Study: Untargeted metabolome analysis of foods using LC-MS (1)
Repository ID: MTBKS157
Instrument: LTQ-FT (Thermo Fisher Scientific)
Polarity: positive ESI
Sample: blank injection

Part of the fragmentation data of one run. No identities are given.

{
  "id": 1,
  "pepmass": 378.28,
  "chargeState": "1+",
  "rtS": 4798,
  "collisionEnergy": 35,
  "masses": [135.03,136.94,141.09,153.00,158.94,183.21,189.25,216.79,231.04,241.43,252.21,264.25,271.22,288.77,317.87,342.31,343.11,359.48,360.17,361.08,370.08,371.63],
  "heights": [9,12,32,18,10,8,14,11,8,8,22,16,9,17,35,19,19,26,48,100,15,15]
}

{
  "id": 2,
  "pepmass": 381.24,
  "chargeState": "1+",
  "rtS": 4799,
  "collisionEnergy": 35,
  "masses": [193.33,194.06,211.30,214.72,233.07,305.45,319.62,321.66,322.34,335.38,363.35,364.25],
  "heights": [9,3,3,4,11,3,6,2,2,3,100,8]
}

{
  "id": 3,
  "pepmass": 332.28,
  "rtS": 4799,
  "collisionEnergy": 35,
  "masses": [110.78,127.10,177.12,197.24,209.24,211.30,235.35,240.40,253.33,256.27,261.41,271.95,297.01,301.12,308.69,313.99,314.91],
  "heights": [3,8,5,24,5,4,4,100,8,7,30,14,30,18,9,16,38]
}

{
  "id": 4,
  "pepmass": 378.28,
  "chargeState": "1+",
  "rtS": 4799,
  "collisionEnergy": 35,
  "masses": [133.01,144.84,154.85,172.95,184.98,190.37,216.80,227.28,228.96,235.24,243.11,300.68,308.43,314.29,321.98,332.61,342.92,346.48,350.42,359.30,360.29,361.15],
  "heights": [12,13,28,12,57,25,27,32,25,30,29,18,80,18,18,17,97,19,20,10,100,80]
}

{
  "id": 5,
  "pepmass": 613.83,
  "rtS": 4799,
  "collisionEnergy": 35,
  "masses": [544.71,595.75],
  "heights": [100,58]
}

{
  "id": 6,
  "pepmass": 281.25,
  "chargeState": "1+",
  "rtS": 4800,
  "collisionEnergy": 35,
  "masses": [80.79,101.01,107.06,121.07,137.17,140.87,149.15,177.35,181.13,189.13,192.57,199.29,201.00,207.32,212.51,219.35,222.88,225.05,229.13,239.29,247.24,265.23],
  "heights": [5,5,4,3,3,4,3,2,5,2,3,3,4,2,4,3,2,10,2,5,15,100]
}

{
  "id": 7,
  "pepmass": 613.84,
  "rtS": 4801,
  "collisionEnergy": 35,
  "masses": [237.21,334.55,409.78,485.29,548.29,565.50,566.98,577.22],
  "heights": [43,97,33,65,67,75,100,46]
}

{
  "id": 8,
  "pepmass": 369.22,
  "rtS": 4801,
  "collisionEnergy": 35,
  "masses": [165.19,180.92,221.06,229.21,234.23,235.10,239.15,247.11,249.23,252.15,267.03,281.22,283.02,294.97,305.35,309.18,323.30,328.39,333.96,351.26,352.03,360.77],
  "heights": [7,13,6,7,6,10,23,6,11,14,6,20,5,12,10,21,8,11,7,100,9,12]
}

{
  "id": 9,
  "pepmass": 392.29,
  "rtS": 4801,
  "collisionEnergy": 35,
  "masses": [127.17,138.92,149.04,150.00,182.93,195.79,249.01,264.97,268.90,279.98,283.46,289.17,301.05,313.22,333.27,343.33,356.26,361.55,374.29],
  "heights": [12,27,100,76,24,16,58,87,59,21,53,38,34,20,23,68,44,76,20]
}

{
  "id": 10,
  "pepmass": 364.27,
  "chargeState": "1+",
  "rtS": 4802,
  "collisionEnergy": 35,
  "masses": [105.15,123.07,126.89,131.05,139.28,146.44,152.21,155.06,212.09,218.05,235.17,258.22,259.12,277.15,294.26,295.05,310.18,346.24,346.93,354.47],
  "heights": [3,8,5,4,18,4,7,8,11,8,9,23,10,34,18,10,6,100,5,14]
}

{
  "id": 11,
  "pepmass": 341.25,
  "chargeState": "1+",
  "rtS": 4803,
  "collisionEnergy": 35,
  "masses": [301.20,325.30],
  "heights": [2,100]
}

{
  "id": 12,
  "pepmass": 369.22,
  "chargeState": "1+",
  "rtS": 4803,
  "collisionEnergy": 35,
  "masses": [166.99,199.11,221.24,227.24,235.08,239.25,241.04,252.89,266.20,281.23,284.36,295.30,296.94,305.40,309.51,312.36,325.20,327.36,333.42,335.39,351.26,360.89],
  "heights": [8,4,8,4,11,5,7,6,10,11,7,10,9,7,5,12,6,21,21,5,100,8]
}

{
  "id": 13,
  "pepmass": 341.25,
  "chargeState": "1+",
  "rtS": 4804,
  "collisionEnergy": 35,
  "masses": [247.29,307.38,325.23],
  "heights": [3,2,100]
}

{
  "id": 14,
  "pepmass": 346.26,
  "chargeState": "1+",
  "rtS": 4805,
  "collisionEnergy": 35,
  "masses": [133.09,141.05,151.02,164.73,174.97,177.34,178.88,187.08,192.66,199.14,231.11,239.37,253.21,275.64,293.26,310.78,328.25,328.89],
  "heights": [5,9,8,9,20,14,39,24,6,5,11,17,37,7,38,14,100,37]
}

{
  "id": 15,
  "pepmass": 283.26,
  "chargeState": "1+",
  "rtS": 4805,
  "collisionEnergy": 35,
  "masses": [95.04,101.05,106.91,115.03,121.03,128.88,148.96,169.02,171.27,177.31,182.92,191.14,197.06,219.24,223.14,225.09,237.47,239.18,241.28,247.28,265.14,267.33],
  "heights": [3,5,4,3,6,2,10,4,3,3,3,3,3,3,4,8,5,5,10,54,100,5]
}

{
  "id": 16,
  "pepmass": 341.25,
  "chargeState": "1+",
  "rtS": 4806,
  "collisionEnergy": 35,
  "masses": [121.05,247.18,299.30,323.28,340.87],
  "heights": [3,9,2,100,2]
}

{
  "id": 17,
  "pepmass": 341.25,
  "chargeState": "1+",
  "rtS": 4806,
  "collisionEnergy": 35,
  "masses": [307.19,325.18],
  "heights": [4,100]
}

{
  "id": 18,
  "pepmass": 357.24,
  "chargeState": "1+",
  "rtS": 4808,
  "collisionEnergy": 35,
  "masses": [120.92,151.12,205.13,233.02,265.14,287.22,323.41,341.31],
  "heights": [5,2,6,4,16,3,5,100]
}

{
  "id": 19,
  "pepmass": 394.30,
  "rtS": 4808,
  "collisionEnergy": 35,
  "masses": [171.08,323.45,331.51,333.34,341.42,345.00,348.90,352.82,376.07,377.39],
  "heights": [22,14,100,21,20,10,39,16,26,80]
}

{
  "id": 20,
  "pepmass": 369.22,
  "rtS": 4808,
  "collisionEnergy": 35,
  "masses": [93.04,163.16,164.18,167.20,171.21,181.53,183.21,193.07,207.18,225.11,226.91,237.17,261.21,269.30,295.16,301.02,307.02,327.20,327.99,341.23,351.17,360.31],
  "heights": [11,8,8,20,10,8,19,38,7,11,9,18,38,27,19,7,23,33,16,7,100,8]
}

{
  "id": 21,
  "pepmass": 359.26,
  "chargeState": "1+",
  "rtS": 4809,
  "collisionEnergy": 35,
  "masses": [173.07,213.06,247.26,251.29,265.29,282.18,294.38,323.34,341.24,342.33],
  "heights": [4,3,4,22,3,2,2,2,100,4]
}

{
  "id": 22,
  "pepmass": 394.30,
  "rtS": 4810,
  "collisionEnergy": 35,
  "masses": [151.90,194.04,198.84,275.23,278.94,297.14,341.43,361.19,376.02,377.36],
  "heights": [6,3,9,2,2,14,7,8,10,100]
}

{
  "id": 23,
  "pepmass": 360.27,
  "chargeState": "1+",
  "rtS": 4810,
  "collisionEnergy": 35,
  "masses": [101.64,136.03,157.27,164.95,167.05,169.22,176.99,185.06,210.91,229.36,235.26,252.30,253.50,255.20,263.22,266.04,275.26,293.15,300.12,324.93,342.30,351.97],
  "heights": [9,10,12,9,25,14,21,14,20,12,24,11,13,8,9,24,11,17,8,13,100,16]
}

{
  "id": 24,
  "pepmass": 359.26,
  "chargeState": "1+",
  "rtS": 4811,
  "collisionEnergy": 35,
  "masses": [247.23,251.21,255.26,265.33,315.05,323.27,341.23,342.09],
  "heights": [4,28,3,12,5,5,100,2]
}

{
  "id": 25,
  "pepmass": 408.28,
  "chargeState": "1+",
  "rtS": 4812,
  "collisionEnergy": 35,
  "masses": [129.17,137.98,177.13,185.07,224.93,236.25,246.73,253.43,265.50,271.21,281.03,299.33,301.43,323.49,341.31,357.36,359.08,372.84,377.42,390.33,391.10,406.45],
  "heights": [12,14,12,31,8,14,10,21,16,26,17,7,32,28,100,11,62,21,6,71,46,6]
}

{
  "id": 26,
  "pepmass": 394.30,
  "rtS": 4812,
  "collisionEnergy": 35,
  "masses": [148.83,213.10,227.08,240.15,266.10,289.05,298.26,323.57,341.26,348.54,349.46,353.09,359.38,376.44,377.30],
  "heights": [5,4,6,18,6,12,9,19,100,16,18,13,18,6,70]
}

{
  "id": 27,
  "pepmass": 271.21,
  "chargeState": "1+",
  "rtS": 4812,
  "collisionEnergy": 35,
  "masses": [76.96,118.75,142.91,157.13,170.86,189.27,196.99,253.07],
  "heights": [5,3,3,5,3,3,2,100]
}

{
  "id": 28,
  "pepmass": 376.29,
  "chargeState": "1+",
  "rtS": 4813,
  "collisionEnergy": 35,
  "masses": [122.94,135.11,193.26,195.06,196.91,205.94,207.09,213.31,226.20,239.14,255.19,256.52,270.93,280.33,289.61,300.22,313.28,323.18,341.21,345.10,359.20,360.90],
  "heights": [3,10,4,3,4,3,4,5,7,4,3,3,3,4,4,9,6,5,100,15,34,7]
}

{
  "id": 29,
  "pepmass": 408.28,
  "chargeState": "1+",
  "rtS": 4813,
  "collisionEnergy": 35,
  "masses": [148.97,168.99,189.13,198.75,230.98,235.22,238.91,257.37,265.27,278.80,303.78,311.26,319.98,331.60,339.52,341.38,353.98,362.39,364.31,372.85,390.33,391.39],
  "heights": [20,36,20,17,14,19,19,27,13,11,10,14,17,12,11,66,11,25,15,11,100,16]
}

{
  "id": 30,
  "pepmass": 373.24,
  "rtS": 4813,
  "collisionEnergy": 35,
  "masses": [109.04,175.08,206.82,219.34,223.16,225.28,263.24,264.98,265.61,271.22,272.47,279.28,281.59,283.29,291.22,311.35,319.82,327.17,337.28,342.14,351.68,355.20],
  "heights": [4,5,4,13,15,6,9,8,4,6,5,54,15,12,4,4,9,16,36,7,8,100]
}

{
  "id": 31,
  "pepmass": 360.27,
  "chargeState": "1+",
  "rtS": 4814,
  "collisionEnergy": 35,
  "masses": [151.21,163.11,177.08,179.02,191.08,207.01,213.24,222.94,233.97,248.32,251.24,252.22,266.30,275.02,289.25,293.39,307.05,310.87,318.10,324.74,342.42,343.27],
  "heights": [8,4,5,6,4,3,4,4,9,4,14,3,4,4,8,5,8,7,3,12,100,11]
}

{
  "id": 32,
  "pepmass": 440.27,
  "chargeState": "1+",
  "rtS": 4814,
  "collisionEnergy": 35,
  "masses": [141.19,145.01,174.91,190.81,266.23,280.36,305.43,318.15,326.21,369.33,370.25,422.33],
  "heights": [17,27,22,24,13,58,12,7,19,10,42,100]
}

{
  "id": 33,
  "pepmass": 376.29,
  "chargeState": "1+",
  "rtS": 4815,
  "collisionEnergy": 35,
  "masses": [134.73,137.21,169.01,181.07,189.01,212.69,229.88,246.80,253.38,265.11,273.36,275.12,297.10,309.20,313.45,327.21,340.86,341.50,345.10,358.23,359.02],
  "heights": [5,21,11,14,7,9,5,7,15,9,7,20,12,9,5,22,100,78,7,47,75]
}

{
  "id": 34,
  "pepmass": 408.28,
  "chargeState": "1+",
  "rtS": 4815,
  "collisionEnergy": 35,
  "masses": [120.90,171.18,191.25,211.24,220.62,227.28,257.25,341.35,370.04,373.25,390.31,391.27],
  "heights": [46,34,12,31,49,67,64,63,49,43,100,85]
}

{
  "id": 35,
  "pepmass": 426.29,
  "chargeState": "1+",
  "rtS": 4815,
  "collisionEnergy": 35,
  "masses": [179.16,237.99,267.29,323.34,339.28,357.40,359.12,366.41,380.58,385.13,391.23,407.38,408.10,409.63],
  "heights": [8,12,6,6,4,10,4,23,5,6,15,7,100,35]
}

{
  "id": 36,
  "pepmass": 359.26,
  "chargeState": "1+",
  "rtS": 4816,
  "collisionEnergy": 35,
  "masses": [136.94,141.01,161.43,166.70,181.18,191.15,199.10,213.18,239.24,255.22,265.36,271.24,275.31,285.09,289.46,293.28,310.30,311.02,329.15,339.97,342.19,342.99],
  "heights": [8,13,12,6,5,9,5,5,10,11,7,6,8,6,5,10,6,14,5,11,100,44]
}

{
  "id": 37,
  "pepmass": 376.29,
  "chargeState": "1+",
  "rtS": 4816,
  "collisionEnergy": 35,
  "masses": [119.27,154.43,168.94,207.30,223.31,233.36,252.21,272.38,298.62,316.04,319.05,326.42,331.24,339.45,341.35,344.98,358.65,359.31],
  "heights": [3,4,8,8,6,11,7,16,3,12,11,4,10,15,31,15,100,53]
}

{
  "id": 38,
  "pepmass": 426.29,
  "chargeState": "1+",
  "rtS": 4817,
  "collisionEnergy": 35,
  "masses": [177.22,297.10,335.96,339.29,377.11,398.39,403.83,408.21,409.19],
  "heights": [17,31,23,17,10,46,37,100,20]
}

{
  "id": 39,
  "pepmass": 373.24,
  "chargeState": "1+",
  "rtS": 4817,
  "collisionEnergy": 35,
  "masses": [130.76,154.98,173.06,187.15,229.23,240.96,259.60,268.08,279.19,281.40,283.35,287.54,297.06,310.96,313.39,323.21,327.37,329.09,337.14,354.65,355.34,360.89],
  "heights": [6,4,8,6,4,10,4,4,17,23,15,5,14,11,12,5,7,14,17,11,100,5]
}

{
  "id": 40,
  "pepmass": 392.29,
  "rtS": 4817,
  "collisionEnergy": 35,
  "masses": [136.08,136.80,205.29,260.17,261.03,279.89,282.87,289.61,294.36,322.62,331.51,343.27,357.17,374.89,375.51,385.16],
  "heights": [8,29,22,23,43,52,20,33,18,27,10,65,14,100,9,8]
}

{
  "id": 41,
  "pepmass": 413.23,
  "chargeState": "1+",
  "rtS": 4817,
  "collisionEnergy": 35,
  "masses": [156.92,172.15,251.40,265.34,268.99,291.26,303.44,324.29,341.32,367.62,371.53,377.66,395.34],
  "heights": [9,15,11,24,17,42,10,6,14,22,14,14,100]
}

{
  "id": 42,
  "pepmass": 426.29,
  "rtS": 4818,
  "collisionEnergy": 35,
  "masses": [155.14,177.16,234.11,253.20,293.52,298.14,312.15,325.90,336.24,343.39,354.41,366.36,379.70,389.01,390.12,395.27,397.55,404.03,408.05,409.21],
  "heights": [14,28,9,16,10,31,12,23,23,18,34,20,44,23,7,21,25,15,100,10]
}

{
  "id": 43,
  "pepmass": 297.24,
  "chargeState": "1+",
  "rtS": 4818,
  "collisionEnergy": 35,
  "masses": [84.78,155.09,196.97,211.03,225.88,227.00,239.20,241.40,242.96,261.42,279.23],
  "heights": [2,3,5,2,3,2,4,3,2,9,100]
}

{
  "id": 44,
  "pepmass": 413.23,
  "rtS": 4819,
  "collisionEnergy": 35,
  "masses": [124.61,186.96,227.18,241.17,243.10,248.15,251.41,255.09,257.14,263.29,265.23,269.32,283.81,286.06,295.20,301.33,319.32,339.04,342.78,350.09,355.07,395.36],
  "heights": [4,7,8,17,12,6,11,7,11,4,36,8,10,5,6,16,6,9,5,4,6,100]
}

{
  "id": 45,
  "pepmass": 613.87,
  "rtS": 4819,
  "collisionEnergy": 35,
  "masses": [295.22,318.50,475.40,509.21,526.06,559.17,595.32,596.22,597.34],
  "heights": [43,35,15,52,10,83,100,56,24]
}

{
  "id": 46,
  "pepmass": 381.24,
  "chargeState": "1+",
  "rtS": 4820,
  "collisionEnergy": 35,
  "masses": [150.84,174.14,175.05,209.01,263.34,275.15,293.21,311.47,335.14,337.06,339.91,345.44,350.07,363.29,364.38,366.66,372.41],
  "heights": [3,3,3,5,9,4,10,2,5,7,8,3,2,100,5,11,6]
}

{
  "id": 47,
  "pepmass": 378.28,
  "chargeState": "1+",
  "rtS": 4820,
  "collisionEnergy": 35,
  "masses": [132.87,144.38,216.17,283.56,290.30,336.58,341.99,360.28],
  "heights": [79,100,70,41,50,77,54,81]
}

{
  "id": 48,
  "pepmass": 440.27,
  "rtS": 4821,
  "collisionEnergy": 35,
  "masses": [173.24,205.12,235.30,237.05,265.31,277.43,321.38,340.30,344.60,353.11,368.23,387.01,391.12,394.79,404.97,410.31,413.93,422.02,423.36],
  "heights": [16,27,26,29,30,100,39,42,26,46,29,60,33,17,22,16,13,48,18]
}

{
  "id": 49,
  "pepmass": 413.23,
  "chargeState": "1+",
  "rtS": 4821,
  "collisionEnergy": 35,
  "masses": [157.11,176.02,224.69,239.19,249.16,251.33,252.89,257.23,265.35,271.23,275.75,279.40,283.14,288.00,291.11,301.20,327.32,339.12,350.16,354.28,395.25,410.98],
  "heights": [27,33,43,14,14,12,23,30,40,17,41,29,39,83,11,18,29,36,17,34,100,31]
}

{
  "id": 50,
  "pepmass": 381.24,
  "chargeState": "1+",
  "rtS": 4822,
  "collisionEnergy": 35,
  "masses": [171.15,172.12,320.91,352.64,363.30],
  "heights": [3,12,3,6,100]
}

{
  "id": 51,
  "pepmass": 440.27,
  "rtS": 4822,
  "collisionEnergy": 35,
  "masses": [129.97,154.97,181.79,182.67,206.78,251.86,259.39,295.98,297.59,348.34,352.54,353.32,365.62,371.29,376.91,387.04,391.12,405.17,412.97,421.85,422.49,423.13],
  "heights": [23,37,15,18,27,27,28,50,26,18,14,99,40,91,37,32,30,78,35,98,100,47]
}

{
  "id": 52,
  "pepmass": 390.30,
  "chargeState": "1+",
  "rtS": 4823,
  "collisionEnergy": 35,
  "masses": [341.22,355.13,359.18,373.37],
  "heights": [100,7,17,4]
}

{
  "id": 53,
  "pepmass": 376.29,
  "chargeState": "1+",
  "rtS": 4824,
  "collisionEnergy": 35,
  "masses": [115.21,137.02,144.94,161.16,169.19,217.11,273.19,288.97,295.55,329.21,342.51,360.12,360.97],
  "heights": [47,35,11,17,9,82,18,7,13,81,26,100,30]
}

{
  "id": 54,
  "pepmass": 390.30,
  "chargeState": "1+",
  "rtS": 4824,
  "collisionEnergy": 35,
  "masses": [341.20,354.74,355.39,358.99,372.52],
  "heights": [100,3,7,22,4]
}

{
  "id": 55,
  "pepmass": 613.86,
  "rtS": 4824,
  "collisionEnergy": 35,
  "masses": [281.72,559.52,570.81,595.61,596.75,598.83],
  "heights": [52,100,54,74,22,41]
}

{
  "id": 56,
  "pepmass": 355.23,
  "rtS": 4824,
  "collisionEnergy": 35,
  "masses": [122.71,184.70,193.37,196.73,198.96,224.83,243.14,261.31,273.32,309.47,313.88,319.46,324.68,331.59,337.22],
  "heights": [7,3,3,8,5,15,28,5,3,8,96,8,10,3,100]
}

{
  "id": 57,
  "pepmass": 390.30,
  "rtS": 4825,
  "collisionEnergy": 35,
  "masses": [341.34,354.32,355.34,359.06,372.18,373.05],
  "heights": [100,2,12,11,3,6]
}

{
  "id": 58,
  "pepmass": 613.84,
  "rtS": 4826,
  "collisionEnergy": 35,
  "masses": [267.28,303.29,309.49,339.27,347.86,394.93,417.34,425.23,445.01,482.11,493.47,508.28,531.15,555.02,568.20,595.56,596.71,606.51],
  "heights": [17,6,10,10,8,100,11,29,13,10,22,6,26,44,8,8,69,48]
}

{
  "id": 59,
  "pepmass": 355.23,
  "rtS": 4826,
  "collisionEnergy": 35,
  "masses": [173.18,185.02,189.09,196.87,225.17,227.42,268.15,281.30,283.65,295.28,296.00,311.18,313.26,313.87,319.91,321.44,327.11,332.03,336.58,337.30],
  "heights": [5,5,3,10,11,3,4,5,11,4,4,4,21,56,6,10,6,25,14,100]
}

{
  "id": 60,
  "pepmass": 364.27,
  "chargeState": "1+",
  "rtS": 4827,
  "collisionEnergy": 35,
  "masses": [106.87,112.64,133.01,137.09,148.86,161.08,169.09,183.10,193.19,228.85,232.22,235.49,250.07,261.31,277.26,295.34,318.20,323.01,327.81,335.33,346.14,347.53],
  "heights": [14,17,25,35,13,19,25,12,21,16,59,58,19,42,13,37,23,30,30,13,100,13]
}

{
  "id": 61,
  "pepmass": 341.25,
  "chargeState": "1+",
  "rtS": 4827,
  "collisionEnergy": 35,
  "masses": [168.91,178.30,211.22,247.34,269.14,307.31,325.29],
  "heights": [3,3,5,2,6,5,100]
}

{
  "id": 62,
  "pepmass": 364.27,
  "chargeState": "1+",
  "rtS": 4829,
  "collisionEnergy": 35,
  "masses": [107.06,109.08,127.84,132.72,141.06,152.83,154.88,157.19,169.03,182.60,223.17,251.23,311.46,323.24,328.80,346.25,346.93],
  "heights": [8,28,24,32,14,14,24,13,52,10,21,17,51,30,53,49,100]
}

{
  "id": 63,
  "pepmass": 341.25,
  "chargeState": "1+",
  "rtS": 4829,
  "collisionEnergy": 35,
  "masses": [247.39,307.09,311.97,324.73,325.38],
  "heights": [4,4,2,6,100]
}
